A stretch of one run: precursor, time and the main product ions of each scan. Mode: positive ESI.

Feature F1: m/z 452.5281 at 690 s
433.4503 80
420.3517 100
419.3851 88
408.3385 90
402.2794 84
385.2369 88
382.4097 78
319.0394 88
252.9249 80
247.9698 86
239.1940 96
194.1232 90
192.9297 76
177.1423 78

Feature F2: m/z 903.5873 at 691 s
901.7699 28
840.6583 13
839.6530 16
839.0069 13
703.0030 13
635.0054 38
605.3944 21
590.4065 14
567.0006 13
553.3420 14
548.3738 20
494.6666 14
362.9997 27
226.9957 100

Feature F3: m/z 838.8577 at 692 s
772.1611 11
771.7911 21
703.1528 22
583.4907 33
568.1187 10
567.1179 29
437.3145 9
431.0875 16
364.0724 12
363.0744 23
295.0628 13
266.0670 11
251.1148 10
227.0420 100

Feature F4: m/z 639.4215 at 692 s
637.5565 62
597.7227 54
575.7515 76
573.5926 63
571.4586 52
569.5528 81
520.7897 52
494.4038 57
394.2012 64
302.3014 61
301.3019 61
288.2702 60
159.0273 100
108.1208 55

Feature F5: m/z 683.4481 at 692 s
681.6879 54
495.7681 42
494.7671 68
460.0238 38
381.2932 57
371.3072 37
313.0629 41
312.0564 38
260.2277 39
227.0417 100
199.1682 37
148.9863 46
135.1708 46
121.0355 52

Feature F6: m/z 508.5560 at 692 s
505.7181 34
459.1318 33
441.4757 100
438.6685 34
438.4139 36
437.4104 41
379.7205 41
369.2501 33
303.2609 33
278.9173 36
237.0891 38
171.1336 42
138.1823 52
111.0888 37

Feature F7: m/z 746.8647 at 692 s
711.6672 11
710.6721 31
709.6688 100
693.6305 4

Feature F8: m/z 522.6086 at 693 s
520.6752 100
509.4848 40
485.3826 38
456.3772 43
455.3949 72
330.9047 39
321.1658 39
320.9332 38
317.1829 38
252.9251 41
226.9963 66
184.9240 51

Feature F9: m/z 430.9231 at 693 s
429.4053 19
429.2553 7
428.5208 5
383.3370 5
375.2736 5
311.3608 8
309.2498 6
295.0074 7
227.9977 12
226.9963 100
184.9261 6
177.1478 5
160.0007 6
158.9946 23

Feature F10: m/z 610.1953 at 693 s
578.2561 11
577.2328 17
374.1716 11
357.1436 11
356.1405 25
355.1397 100
282.1156 13
281.1095 25
267.0483 23
222.1229 14
221.1298 31
200.9959 16
149.0728 18
147.0953 30

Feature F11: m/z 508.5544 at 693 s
505.6141 86
504.4229 65
469.4234 100
442.4064 64
439.3285 62
438.3299 99
436.8347 62
435.2677 71
284.3502 74
266.0146 97
256.3184 78
240.0046 60
200.1431 61
108.1054 69

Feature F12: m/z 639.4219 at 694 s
637.5334 47
635.8607 45
569.4293 93
558.4088 46
437.2452 45
312.3659 44
301.2319 67
283.3191 81
228.9984 51
226.9952 100
187.1239 47
185.1442 48
174.8899 53
122.1171 44

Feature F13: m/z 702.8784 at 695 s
699.4861 17
566.8827 31
498.9027 27
430.9164 100
401.2454 20
377.3057 25
362.9263 14
361.1361 15
346.1595 15
345.1565 17
304.2660 16
226.9508 100
158.9621 57
151.0342 20

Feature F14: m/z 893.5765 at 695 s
618.8787 11
541.2397 24
540.2431 59
539.2396 100
517.2743 10
486.3229 10
480.5479 11
420.8875 11
383.4144 10
226.9510 33
209.0373 12
173.0899 10
165.0089 10
151.1122 14

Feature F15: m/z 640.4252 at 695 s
638.2125 69
637.4738 40
573.3589 41
570.3066 50
569.3098 100
532.3340 40
469.9208 42
375.2315 44
300.9737 42
265.9629 64
232.0912 42
122.0987 47
108.0812 39
93.0965 39

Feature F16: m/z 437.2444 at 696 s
435.2882 94
435.2213 99
434.7375 61
434.2934 90
406.2219 64
304.9760 100
301.1805 87
256.0889 71
248.7467 83
242.3036 64
242.2789 70
214.2448 75
142.1308 59
132.9839 62

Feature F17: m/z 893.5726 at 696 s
744.8575 9
726.4229 8
611.2805 8
571.2600 10
541.2468 18
540.2393 21
539.2410 100
494.5536 8
461.2233 9
430.9172 10
362.9224 12
281.1909 8
226.9520 8
208.1371 8

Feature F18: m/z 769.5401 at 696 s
765.6315 10
709.6077 12
702.8516 11
634.8734 33
566.8931 22
499.8982 12
498.9017 21
430.9080 21
362.9227 19
285.1395 11
265.9701 11
236.1225 11
226.9509 100
158.9626 37

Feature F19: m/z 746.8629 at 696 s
711.3775 16
710.3812 30
709.3798 100

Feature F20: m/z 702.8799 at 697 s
700.5814 19
699.4670 17
698.9866 15
498.9030 18
430.9084 100
377.2972 19
362.9210 26
361.1366 16
345.1610 24
304.2734 18
294.9357 16
289.0903 16
226.9487 98
158.9626 48

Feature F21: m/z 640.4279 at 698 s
638.4629 30
638.4167 30
570.3007 43
569.3145 100
553.2812 32
479.3848 34
473.9401 28
469.9179 32
440.2195 28
295.9781 38
226.9495 32
165.1233 30
122.0982 34
108.0781 74

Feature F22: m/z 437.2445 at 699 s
435.2496 100
434.2339 38
390.2528 41
373.2747 53
341.8593 37
320.8871 47
319.2385 34
300.9792 37
252.8984 42
187.2376 44
184.9297 47
184.9027 39
176.9862 36
157.1046 56

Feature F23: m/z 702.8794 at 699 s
700.5999 12
634.9014 17
566.9232 21
430.9442 100
362.9483 41
361.1577 14
345.1845 21
305.0996 12
304.2939 22
299.2001 11
289.1190 20
226.9654 75
158.9728 29
151.0488 13

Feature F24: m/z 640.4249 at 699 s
638.7015 68
638.5402 70
637.4428 63
636.9821 52
604.5819 53
569.3550 100
447.9277 49
375.2269 47
327.3514 52
303.1690 54
200.1168 58
197.9792 57
122.1094 57
60.0358 46

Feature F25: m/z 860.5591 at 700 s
584.4376 35
583.3010 47
558.9028 49
518.1665 29
495.5988 44
494.5941 30
469.9753 38
441.3266 29
413.0272 29
362.9414 27
352.9139 60
320.8885 29
226.9658 100
143.0729 30

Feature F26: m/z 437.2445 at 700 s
435.7410 76
434.3142 76
406.2437 61
404.2643 62
398.2757 73
371.1916 77
320.8888 96
292.8240 74
279.7348 68
254.8923 100
252.8900 82
241.2876 63
240.1759 65
152.0860 63

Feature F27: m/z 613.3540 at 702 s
611.4963 86
611.4081 63
611.1752 76
610.3502 56
609.6729 100
487.3715 63
335.1556 56
308.8849 56
290.1931 65
226.9456 85
221.1259 76
221.0815 66
200.9670 64
122.0948 57

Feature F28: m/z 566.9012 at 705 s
564.8665 17
549.3725 9
530.7649 9
522.7919 16
432.1118 13
431.1096 32
363.0918 76
362.9199 10
298.1607 10
295.0737 42
266.0829 14
227.0556 100
159.0350 29
105.1154 9

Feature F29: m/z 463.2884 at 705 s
461.3458 31
459.5144 28
420.5125 28
393.3929 100
327.0253 45
246.2432 26
243.2316 27
228.0551 25
227.0561 99
207.0945 36
204.1371 34
199.1842 39
159.0370 72
122.1482 25

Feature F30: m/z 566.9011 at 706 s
566.9094 12
564.8920 13
533.1356 14
530.7914 18
522.8203 17
521.8421 12
441.3503 12
431.1292 57
364.1125 17
363.1081 75
343.2791 12
295.0839 46
227.0663 100
159.0434 51

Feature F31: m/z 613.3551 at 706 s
611.8043 39
611.4942 34
553.8575 35
549.4995 36
541.5205 36
529.5012 65
402.1128 45
346.1585 40
227.0683 55
203.2284 39
159.0427 42
122.1569 37
109.1296 38
108.1328 100

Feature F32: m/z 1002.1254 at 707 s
866.9481 11
865.9386 10
726.3672 7
675.8495 7
623.5729 7
508.7968 7
496.8173 11
495.8157 51
494.8122 100
363.1089 10
325.2278 7
304.1056 7
249.2372 8
227.0654 16

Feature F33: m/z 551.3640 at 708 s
549.7552 7
549.4868 8
509.6738 48
508.7557 5
508.6694 100
482.3826 7
481.3854 18
455.4236 4
198.0228 8

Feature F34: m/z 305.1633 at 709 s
303.1984 96
303.1691 100
266.2078 62
263.0797 51
245.1733 77
237.0509 66
235.1790 60
233.2568 51
214.2295 52
198.0120 49
130.0260 58

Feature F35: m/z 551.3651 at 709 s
549.4624 14
549.4285 13
548.6838 17
533.5980 13
510.6563 31
509.6533 100
482.3640 19
481.3572 41
479.3546 13
465.3460 15
416.1887 14
254.1873 13
208.2497 13
111.0645 13

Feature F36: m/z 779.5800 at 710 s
759.4045 42
547.4858 43
523.4406 57
497.4114 100
496.6710 50
485.9103 46
392.3462 47
271.1311 58
239.2811 56
229.1859 56
226.9990 97
223.1868 44
185.0804 43
160.0061 44

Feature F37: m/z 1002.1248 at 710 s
866.6965 7
865.6890 11
724.5060 5
703.0258 11
567.0131 6
496.6782 18
495.6697 83
494.6676 100
427.6901 5
319.9585 5
266.0176 6
265.9902 6
242.9778 6
226.9955 21

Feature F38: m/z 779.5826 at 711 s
776.0895 32
640.5054 27
599.5020 25
541.3454 31
523.4370 64
519.4839 30
498.4149 40
497.4123 100
313.3314 33
294.9992 26
227.0000 31
204.0985 26
136.1416 24
122.1220 30

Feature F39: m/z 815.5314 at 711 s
813.8311 80
809.1901 61
753.7327 100
613.4578 50
541.0259 50
494.6647 71
432.0017 50
312.0104 62
307.3202 48
295.2523 48
266.0215 51
249.0112 50
226.9990 94
163.1346 54

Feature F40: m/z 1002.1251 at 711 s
866.6974 8
865.6877 8
753.6779 4
635.0139 6
542.4435 4
496.6749 5
495.6769 32
494.6707 100
431.0058 5
394.1451 5
363.0101 6
345.1000 5
227.0007 27
159.0043 4

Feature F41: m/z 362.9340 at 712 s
361.3157 10
361.2280 16
360.3124 9
360.2482 9
305.2253 15
295.1929 8
295.0117 12
229.0058 7
228.0279 8
226.9969 100
180.0110 8
159.9966 8
158.9960 43
130.0219 9

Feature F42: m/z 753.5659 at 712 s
751.6448 13
750.5480 11
745.0273 11
713.5311 15
712.5313 38
711.5285 78
710.5322 52
709.5327 100
693.5053 27
498.4224 13
497.4169 13
227.0000 33
160.0016 11
158.9961 30

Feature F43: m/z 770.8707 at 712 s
767.7069 12
663.1624 12
635.0190 37
577.8018 15
567.0061 31
523.0310 13
499.0021 41
494.6668 13
431.0051 33
362.9993 35
266.0106 17
226.9986 100
199.1149 12
158.9952 25

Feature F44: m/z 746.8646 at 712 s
744.6450 12
733.1223 10
711.5253 16
710.5339 31
709.5287 100
693.4976 9
568.0728 9
567.0010 9
461.3773 9
444.9708 9
243.2021 9
241.2287 9
226.9926 13
158.9917 12

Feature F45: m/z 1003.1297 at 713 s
839.0226 5
635.0151 5
499.0068 5
496.6729 7
495.6730 52
494.6707 100
431.0002 5
362.9953 6
320.9261 6
227.0002 14
158.9936 4

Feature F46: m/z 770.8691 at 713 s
766.6798 15
703.0125 22
635.0009 26
567.0067 31
522.5839 12
499.0061 43
498.0255 18
494.6747 22
432.0218 13
431.0057 22
362.9999 25
226.9977 100
198.0122 12
158.9940 27

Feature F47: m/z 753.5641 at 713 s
751.5707 12
740.2523 10
713.5309 15
712.5367 18
711.5274 62
710.5358 45
709.5265 100
693.4919 12
684.5866 17
633.5734 12
498.4155 10
497.4148 29
311.2073 10
226.9986 30

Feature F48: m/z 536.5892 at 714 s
534.6694 39
508.7078 29
453.8778 35
449.3247 27
446.4618 26
439.3445 30
408.4773 29
343.3362 31
327.2780 28
284.3555 72
266.0164 100
226.9955 68
198.8478 27
130.0171 28

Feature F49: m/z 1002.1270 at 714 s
865.6908 6
819.7054 4
805.7064 5
631.8710 5
496.6788 6
495.6708 32
494.6675 100
490.3659 4
431.0003 4
363.0009 9
350.9352 6
287.1899 4
226.9988 12
158.9928 4

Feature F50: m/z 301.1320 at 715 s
301.1342 57
299.2811 46
299.2526 66
299.1708 100
283.2393 76
243.1823 71
193.1791 53
190.1341 75
189.2267 74
164.9483 53
133.1288 53
114.1014 68

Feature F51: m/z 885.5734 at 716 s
884.0295 17
883.8758 15
883.7210 17
827.7104 28
826.7064 60
825.6964 100
779.7241 27
608.3813 18
575.3772 22
547.3656 26
515.3469 27
494.6725 32
430.9978 19
226.9926 31

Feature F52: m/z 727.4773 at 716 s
725.6326 37
686.5721 100
685.5785 64
683.6227 33
682.6110 34
597.4984 39
567.0143 33
402.0158 41
305.1813 37
252.9352 34
210.0855 32
200.9913 33
158.9981 43
119.1101 63

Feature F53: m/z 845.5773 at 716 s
842.8495 10
781.7338 18
780.7299 38
779.7194 100
549.3909 14
548.3859 15
535.3801 12
523.4265 12
517.3842 11
490.3626 10
463.3343 17
462.3330 34
447.3061 11
226.9958 31

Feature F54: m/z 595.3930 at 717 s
593.5670 50
593.4722 47
563.4476 52
550.7031 76
539.7087 79
526.4130 100
526.3817 97
525.4036 72
510.4080 46
362.9995 79
313.3356 77
284.3484 47
266.0216 48
158.9941 70

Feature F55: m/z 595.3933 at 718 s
552.8003 21
551.6000 22
550.5850 22
526.2888 27
525.2866 100
453.7866 24
388.8486 21
324.3209 20
314.2496 22
296.3282 38
282.3170 25
226.9473 70
209.0773 21
158.9605 52

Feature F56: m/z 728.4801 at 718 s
726.5297 33
725.4393 30
715.4790 22
686.4406 35
683.4836 38
682.4738 41
681.4725 49
362.9214 22
253.9596 23
226.9503 43
203.0973 22
191.1058 22
158.9749 22
119.0833 100

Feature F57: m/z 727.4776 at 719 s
725.6365 13
725.4876 15
725.4241 12
687.4396 22
686.4454 31
685.4369 100
682.4805 18
681.4735 23
592.8196 13
494.5647 11
374.2389 12
226.9538 22
158.9626 15
119.0849 26

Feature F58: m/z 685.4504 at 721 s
683.5422 6
683.4341 100
681.4133 5
664.4625 7
620.4025 4
613.3417 6
597.3467 5
496.2657 6
469.9142 6
430.9166 5
418.9306 5
226.9530 7
207.0460 6
200.9497 5

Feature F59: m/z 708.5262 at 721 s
706.4916 10
664.5280 13
664.4529 23
663.4587 77
607.3938 19
553.3340 10
552.3340 13
551.3279 54
496.2693 47
495.2672 100
439.2017 32
375.0635 12
226.9555 13
158.9692 11

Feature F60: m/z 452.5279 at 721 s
452.5218 100
450.0702 6
424.4892 6
419.2566 7
413.2693 6
393.2052 8
385.2343 6
338.1486 7
308.0025 7
282.1916 7
275.1646 6
228.2718 11
214.2500 11
169.0351 7

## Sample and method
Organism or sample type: Cyanobacteria
Mass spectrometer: maXis
Preparation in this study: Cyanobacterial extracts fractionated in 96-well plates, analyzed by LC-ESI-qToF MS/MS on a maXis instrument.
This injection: method: LC-ESI-qToF MS/MS, maXis
Study: Cyanobacteria
MassIVE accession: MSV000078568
